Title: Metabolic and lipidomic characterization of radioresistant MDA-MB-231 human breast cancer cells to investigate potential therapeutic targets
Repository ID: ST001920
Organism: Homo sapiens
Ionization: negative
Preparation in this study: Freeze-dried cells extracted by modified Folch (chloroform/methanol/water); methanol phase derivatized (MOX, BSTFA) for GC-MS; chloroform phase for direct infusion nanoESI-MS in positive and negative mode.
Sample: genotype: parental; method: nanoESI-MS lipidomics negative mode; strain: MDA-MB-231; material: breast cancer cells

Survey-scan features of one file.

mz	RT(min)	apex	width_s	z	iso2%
565.3	0.39	1.1e4	3	-	-
760.5	0.39	9.5e3	10	1	-
561.9	0.40	7.8e3	6	-	-
535.3	0.40	1.3e4	1	-	-
585.8	0.40	7.3e3	3	-	-
585.2	0.40	1.4e4	3	-	-
509.1	0.40	6.9e3	7	-	-
594.2	0.41	1.1e4	11	-	-
885.6	0.41	8.8e3	2	-	-
787.1	0.41	7.0e3	3	-	-
539.2	0.41	7.0e3	6	-	-
563.3	0.42	1.8e4	1	-	-
565.1	0.42	1.3e4	4	-	-
788.6	0.42	1.1e4	3	-	-
586.3	0.42	9.7e3	4	-	-
747.7	0.42	7.0e3	3	-	-
559.3	0.42	6.8e3	3	-	-
535.8	0.42	6.3e3	1	-	-
584.5	0.44	1.2e4	5	-	-
568.3	0.44	6.6e3	4	-	-
785.7	0.44	9.2e3	3	-	-
566.1	0.44	9.1e3	13	-	-
787.1	0.44	7.8e3	12	-	-
536.5	0.45	1.1e4	2	-	-
563.0	0.45	2.2e4	11	-	-
560.9	0.45	9.4e3	10	-	-
759.8	0.45	6.8e3	4	-	-
885.6	0.45	1.0e4	6	-	-
535.0	0.45	1.3e4	13	-	-
564.2	0.45	1.3e4	5	-	-
786.3	0.45	1.1e4	16	-	-
583.1	0.45	7.5e3	6	-	-
788.4	0.46	1.1e4	2	-	-
610.2	0.46	6.4e3	10	-	-
586.2	0.46	8.9e3	9	-	-
586.8	0.46	8.4e3	1	-	-
562.3	0.46	8.0e3	2	-	-
561.8	0.46	8.1e3	9	-	-
584.9	0.47	1.5e4	12	-	-
787.8	0.47	9.0e3	7	-	-
785.3	0.47	7.1e3	2	-	-
788.4	0.47	1.0e4	7	-	-
594.1	0.47	9.0e3	3	-	-
787.2	0.47	6.5e3	2	-	-
565.0	0.47	1.3e4	4	-	-
586.3	0.47	7.1e3	1	-	-
593.6	0.47	6.5e3	1	-	-
539.0	0.47	6.3e3	4	-	-
584.6	0.48	1.2e4	1	-	-
786.3	0.48	1.1e4	4	-	-
610.5	0.48	7.0e3	21	-	-
535.8	0.48	6.4e3	3	-	-
564.4	0.48	1.1e4	2	-	-
586.6	0.48	9.5e3	9	-	-
863.6	0.48	6.5e3	4	-	-
537.1	0.48	1.7e4	10	-	-
587.0	0.48	9.3e3	15	-	-
747.6	0.49	9.1e3	8	-	-
559.1	0.49	8.3e3	8	-	-
788.1	0.49	8.1e3	1	-	-
608.6	0.49	7.0e3	13	-	-
509.1	0.49	6.6e3	9	-	-
885.7	0.50	9.0e3	2	-	-
787.1	0.50	7.6e3	3	-	-
583.1	0.50	6.9e3	9	-	-
609.2	0.50	6.4e3	2	-	-
835.6	0.50	6.3e3	6	1	-
561.0	0.51	9.8e3	19	-	-
747.6	0.51	6.9e3	3	-	-
565.7	0.51	8.5e3	1	-	-
582.5	0.52	6.5e3	12	-	-
534.4	0.52	6.5e3	3	-	-
885.6	0.52	1.0e4	4	-	-
863.6	0.52	6.3e3	4	-	-
566.3	0.52	6.8e3	3	-	-
536.6	0.53	1.2e4	3	-	-
561.4	0.53	8.8e3	11	-	-
587.2	0.53	7.9e3	2	-	-
585.0	0.53	1.4e4	10	-	-
562.3	0.53	1.2e4	4	-	-
887.6	0.53	7.5e3	9	1	-
559.0	0.54	8.3e3	8	-	-
594.2	0.54	9.9e3	6	-	-
760.2	0.54	9.1e3	8	-	-
558.7	0.54	6.7e3	1	-	-
535.8	0.54	6.5e3	4	-	-
611.1	0.54	6.3e3	6	-	-
785.9	0.54	1.1e4	7	-	-
786.4	0.54	1.1e4	5	-	-
536.1	0.54	8.7e3	11	-	-
563.1	0.55	2.3e4	4	1	-
535.1	0.55	1.3e4	8	-	-
885.7	0.55	9.0e3	2	1	-
786.7	0.55	1.0e4	8	-	-
537.2	0.56	1.5e4	3	1	-
536.1	0.56	7.8e3	7	-	-
785.9	0.57	1.1e4	12	-	-
760.5	0.57	8.9e3	8	-	-
566.1	0.57	8.6e3	7	-	-
511.1	0.57	6.6e3	15	-	-
558.5	0.57	6.3e3	5	-	-
563.0	0.57	2.0e4	7	1	-
608.8	0.57	7.0e3	13	-	-
611.0	0.57	6.4e3	8	-	-
535.1	0.57	1.2e4	14	-	-
584.4	0.57	1.0e4	3	-	-
559.3	0.57	6.5e3	3	-	-
788.5	0.58	1.1e4	5	-	-
747.6	0.58	6.8e3	5	-	-
594.2	0.58	9.1e3	3	-	-
562.2	0.58	8.7e3	6	-	-
885.6	0.59	8.8e3	2	-	-
586.5	0.60	7.8e3	2	-	-
558.8	0.60	7.2e3	8	-	-
562.2	0.60	1.0e4	9	-	-
584.6	0.60	1.1e4	4	-	-
885.6	0.60	9.2e3	6	-	-
760.1	0.60	7.8e3	4	-	-
785.4	0.60	7.3e3	4	-	-
535.2	0.61	1.1e4	1	-	-
594.2	0.61	8.8e3	4	-	-
608.9	0.61	6.5e3	1	-	-
560.6	0.61	6.3e3	6	-	-
788.3	0.61	9.5e3	3	-	-
593.8	0.61	6.9e3	1	-	-
786.2	0.62	1.1e4	3	-	-
564.6	0.62	7.8e3	1	-	-
559.3	0.63	6.6e3	2	-	-
564.3	0.63	1.1e4	5	-	-
789.0	0.63	7.3e3	3	-	-
583.0	0.63	7.0e3	12	-	-
788.4	0.64	1.0e4	5	-	-
885.7	0.64	8.5e3	1	1	-
585.8	0.64	8.6e3	16	-	-
566.0	0.64	8.2e3	15	-	-
747.6	0.64	6.8e3	3	-	-
788.2	0.65	7.4e3	1	-	-
562.4	0.65	8.8e3	1	-	-
559.0	0.65	7.8e3	6	-	-
584.5	0.65	1.1e4	2	-	-
536.2	0.65	7.9e3	8	-	-
509.1	0.65	6.9e3	7	-	-
563.8	0.66	9.2e3	4	-	-
610.8	0.66	6.3e3	18	-	-
586.9	0.66	1.1e4	12	-	-
760.2	0.66	8.0e3	2	1	-
538.1	0.66	6.4e3	8	-	-
565.1	0.66	1.2e4	6	-	-
537.2	0.67	1.5e4	2	-	-
536.4	0.67	7.2e3	1	-	-
587.3	0.67	7.1e3	1	-	-
787.6	0.67	6.9e3	10	-	-
594.2	0.67	9.7e3	8	-	-
564.1	0.68	1.1e4	7	-	-
534.8	0.68	1.1e4	1	-	-
747.6	0.68	6.5e3	1	-	-
562.4	0.68	1.2e4	3	-	-
586.0	0.68	7.6e3	7	-	-
786.5	0.68	9.1e3	1	-	-
885.6	0.69	1.1e4	5	-	-
587.1	0.69	1.0e4	3	-	-
785.6	0.69	8.0e3	1	-	-
608.9	0.69	8.0e3	13	1	-
509.2	0.69	7.4e3	7	-	-
747.6	0.70	6.8e3	2	1	-
561.4	0.70	9.8e3	2	-	-
537.0	0.70	1.6e4	15	-	-
586.5	0.71	7.0e3	3	-	-
585.6	0.71	6.8e3	2	-	-
584.2	0.71	8.2e3	5	-	-
788.4	0.71	1.1e4	7	1	-
609.0	0.71	7.2e3	8	-	-
788.0	0.72	7.0e3	3	-	-
561.1	0.72	8.4e3	9	-	-
536.0	0.72	7.9e3	8	-	-
536.2	0.73	1.1e4	11	-	-
760.2	0.73	8.5e3	10	1	-
565.0	0.73	1.2e4	4	-	-
863.7	0.73	6.6e3	4	-	-
558.9	0.73	7.4e3	17	-	-
509.1	0.73	6.6e3	6	-	-
535.2	0.73	1.2e4	6	-	-
594.4	0.73	8.0e3	2	-	-
564.0	0.73	1.2e4	5	-	-
747.6	0.73	6.6e3	2	-	-
511.1	0.74	6.5e3	8	-	-
566.2	0.74	7.4e3	6	-	-
584.9	0.75	1.5e4	14	-	-
887.6	0.75	7.2e3	7	-	-
787.8	0.75	6.7e3	3	-	-
563.3	0.75	1.9e4	2	-	-
565.0	0.75	1.3e4	6	-	-
558.8	0.75	7.5e3	3	-	-
610.3	0.75	6.5e3	6	-	-
586.8	0.75	9.6e3	8	-	-
760.7	0.75	7.1e3	4	-	-
536.7	0.75	1.1e4	1	-	-
760.3	0.75	8.5e3	7	-	-
786.3	0.76	1.1e4	21	-	-
594.2	0.76	1.1e4	4	-	-
608.9	0.76	7.8e3	7	-	-
863.6	0.76	6.9e3	3	-	-
747.6	0.76	6.7e3	2	-	-
563.1	0.76	2.1e4	11	-	-
584.3	0.76	1.1e4	2	-	-
585.6	0.76	1.0e4	2	-	-
887.6	0.77	7.1e3	5	1	-
788.4	0.77	1.1e4	10	1	-
885.6	0.77	9.0e3	6	-	-
561.2	0.78	8.6e3	11	-	-
568.2	0.78	6.8e3	5	-	-
785.3	0.78	6.7e3	5	-	-
585.2	0.78	1.3e4	2	-	-
594.0	0.78	8.6e3	2	-	-
536.5	0.79	9.2e3	2	-	-
886.6	0.79	6.7e3	3	-	-
562.1	0.79	9.3e3	7	-	-
564.2	0.79	1.2e4	17	-	-
584.0	0.79	8.5e3	4	-	-
863.7	0.79	7.2e3	4	-	-
786.5	0.80	1.1e4	7	-	-
561.1	0.80	9.1e3	2	-	-
583.5	0.80	6.4e3	8	-	-
559.3	0.80	6.4e3	5	-	-
585.3	0.81	1.3e4	1	1	-
565.0	0.81	1.2e4	2	-	-
563.0	0.81	2.1e4	20	-	-
760.2	0.81	8.3e3	3	-	-
536.3	0.81	7.9e3	7	-	-
534.5	0.81	7.1e3	1	-	-
558.5	0.82	6.4e3	8	-	-
594.2	0.82	8.9e3	2	-	-
564.9	0.82	1.2e4	7	-	-
785.8	0.82	8.7e3	1	-	-
509.1	0.82	6.9e3	4	-	-
609.3	0.82	6.3e3	2	-	-
560.9	0.82	8.7e3	8	-	-
534.7	0.83	7.5e3	2	-	-
586.9	0.83	8.4e3	12	-	-
787.0	0.83	7.1e3	7	-	-
537.0	0.83	1.6e4	6	-	-
563.9	0.83	1.0e4	3	-	-
566.2	0.84	7.7e3	3	1	-
559.0	0.84	6.7e3	1	-	-
786.9	0.84	8.3e3	7	-	-
584.9	0.84	1.6e4	18	-	-
535.1	0.84	1.3e4	7	-	-
608.8	0.84	7.5e3	11	-	-
787.2	0.84	7.0e3	1	-	-
587.5	0.84	6.7e3	2	-	-
885.6	0.85	1.1e4	5	-	-
594.2	0.85	9.7e3	3	-	-
760.3	0.85	8.0e3	10	-	-
565.9	0.85	7.9e3	6	-	-
565.1	0.85	1.2e4	2	-	-
584.4	0.86	1.1e4	9	-	-
562.0	0.86	8.4e3	4	-	-
759.9	0.86	6.4e3	4	1	-
786.0	0.87	1.2e4	3	-	-
582.9	0.87	7.3e3	9	-	-
788.5	0.87	1.1e4	8	-	-
788.0	0.87	6.8e3	3	-	-
885.6	0.87	9.9e3	6	-	-
585.1	0.88	1.4e4	3	-	-
566.1	0.88	7.8e3	9	-	-
509.0	0.88	7.7e3	3	1	-
536.5	0.89	9.1e3	1	-	-
887.6	0.89	7.0e3	6	1	-
786.3	0.89	1.2e4	6	-	-
564.3	0.89	1.1e4	8	-	-
585.8	0.90	1.0e4	10	-	-
594.2	0.90	1.0e4	5	-	-
561.1	0.90	8.2e3	6	-	-
564.6	0.90	9.4e3	2	-	-
562.1	0.90	9.4e3	10	-	-
785.7	0.90	9.0e3	2	-	-
566.3	0.90	7.2e3	1	-	-
539.2	0.91	6.4e3	4	-	-
562.6	0.91	1.6e4	1	-	-
558.9	0.91	7.4e3	7	-	-
586.8	0.92	8.9e3	11	-	-
747.6	0.92	7.0e3	3	-	-
584.8	0.92	1.4e4	5	-	-
785.8	0.92	9.8e3	13	-	-
608.9	0.92	7.2e3	11	-	-
566.7	0.92	6.7e3	2	-	-
787.7	0.93	9.3e3	16	-	-
788.5	0.93	1.0e4	6	-	-
787.1	0.93	7.7e3	8	-	-
587.2	0.93	8.6e3	1	-	-
586.1	0.93	7.7e3	12	-	-
536.1	0.94	7.4e3	8	-	-
565.1	0.94	1.3e4	7	-	-
564.0	0.94	1.2e4	3	-	-
610.7	0.94	6.6e3	10	-	-
887.6	0.95	6.8e3	4	-	-
786.2	0.95	1.1e4	14	-	-
584.1	0.96	9.8e3	6	-	-
885.6	0.96	9.5e3	8	-	-
887.6	0.96	7.0e3	4	1	-
583.0	0.96	6.8e3	10	-	-
608.5	0.96	6.6e3	21	-	-
537.1	0.96	1.6e4	10	-	-
586.9	0.96	9.0e3	6	-	-
760.3	0.96	8.1e3	11	-	-
565.1	0.96	1.2e4	3	-	-
564.8	0.96	1.1e4	2	-	-
594.3	0.96	9.6e3	1	-	-
788.6	0.96	8.2e3	1	-	-
759.8	0.96	6.7e3	6	-	-
594.2	0.97	9.6e3	5	-	-
561.3	0.97	7.7e3	1	-	-
509.0	0.97	7.0e3	11	-	-
535.4	0.98	1.2e4	2	-	-
562.8	0.98	1.8e4	1	-	-
564.1	0.98	1.3e4	6	-	-
586.1	0.98	8.1e3	4	-	-
787.4	0.98	8.4e3	16	-	-
566.2	0.98	7.2e3	4	-	-
610.4	0.99	6.4e3	1	-	-
561.0	0.99	9.7e3	11	-	-
593.8	0.99	6.4e3	1	1	-
786.6	0.99	7.5e3	2	-	-
558.9	0.99	7.6e3	8	-	-
535.1	1.00	1.2e4	7	-	-
586.8	1.00	9.2e3	13	-	-
610.2	1.00	6.3e3	8	-	-
509.2	1.00	6.7e3	2	-	-
760.6	1.00	6.7e3	1	-	-
537.3	1.00	1.4e4	1	-	-
760.4	1.00	8.8e3	10	-	-
566.1	1.00	7.6e3	7	-	-
594.1	1.01	9.2e3	4	1	-
564.6	1.01	1.0e4	3	-	-
887.6	1.01	7.6e3	8	-	-
585.0	1.01	1.5e4	8	-	-
610.5	1.01	6.8e3	19	-	-
788.6	1.02	8.5e3	1	-	-
785.4	1.02	7.2e3	5	-	-
787.5	1.02	6.9e3	4	-	-
558.9	1.03	7.3e3	7	-	-
561.0	1.03	6.9e3	1	-	-
564.7	1.03	9.2e3	1	-	-
609.0	1.03	6.7e3	10	-	-
561.1	1.03	9.2e3	9	-	-
584.2	1.03	9.2e3	8	-	-
536.2	1.03	8.0e3	10	-	-
747.6	1.03	7.8e3	10	-	-
559.1	1.04	6.9e3	2	-	-
536.5	1.05	7.2e3	1	-	-
609.2	1.05	6.9e3	3	-	-
511.1	1.05	6.6e3	12	1	-
537.0	1.05	1.6e4	3	-	-
594.2	1.06	1.1e4	5	-	-
536.4	1.06	7.2e3	3	-	-
586.3	1.06	7.0e3	8	-	-
787.0	1.06	6.8e3	4	-	-
538.3	1.06	6.5e3	5	-	-
788.4	1.06	1.0e4	11	-	-
586.1	1.07	8.2e3	8	-	-
565.0	1.07	1.3e4	7	-	-
760.3	1.07	8.7e3	7	-	-
885.6	1.08	9.1e3	1	-	-
535.8	1.08	6.6e3	8	-	-
559.0	1.09	7.3e3	10	-	-
587.0	1.09	8.8e3	3	1	-
887.6	1.09	7.9e3	15	-	-
885.7	1.09	8.6e3	1	-	-
509.1	1.09	8.0e3	15	1	-
788.7	1.10	8.6e3	2	-	-
536.1	1.11	7.1e3	3	-	-
584.4	1.11	1.1e4	5	-	-
611.0	1.11	6.5e3	7	-	-
537.0	1.11	1.6e4	5	-	-
608.4	1.11	6.9e3	8	-	-
564.5	1.11	8.8e3	1	-	-
885.6	1.11	8.6e3	4	-	-
539.2	1.11	7.6e3	8	-	-
566.1	1.11	7.5e3	4	-	-
747.6	1.11	6.4e3	4	-	-
562.1	1.12	8.8e3	8	-	-
558.8	1.12	8.6e3	5	-	-
584.8	1.12	1.4e4	5	1	-
564.8	1.12	1.2e4	1	-	-
562.2	1.12	1.1e4	8	-	-
786.3	1.13	1.1e4	22	-	-
535.4	1.13	9.6e3	1	-	-
565.1	1.13	1.3e4	5	-	-
536.4	1.14	8.7e3	2	-	-
564.1	1.14	1.3e4	8	-	-
563.1	1.14	2.1e4	16	-	-
582.8	1.14	6.5e3	16	-	-
587.0	1.14	8.9e3	8	1	-
535.1	1.15	1.3e4	13	-	-
608.7	1.15	6.3e3	11	-	-
509.2	1.15	6.5e3	1	-	-
747.7	1.15	6.5e3	1	-	-
561.1	1.16	9.2e3	9	-	-
885.6	1.16	9.6e3	4	-	-
747.6	1.16	7.5e3	4	-	-
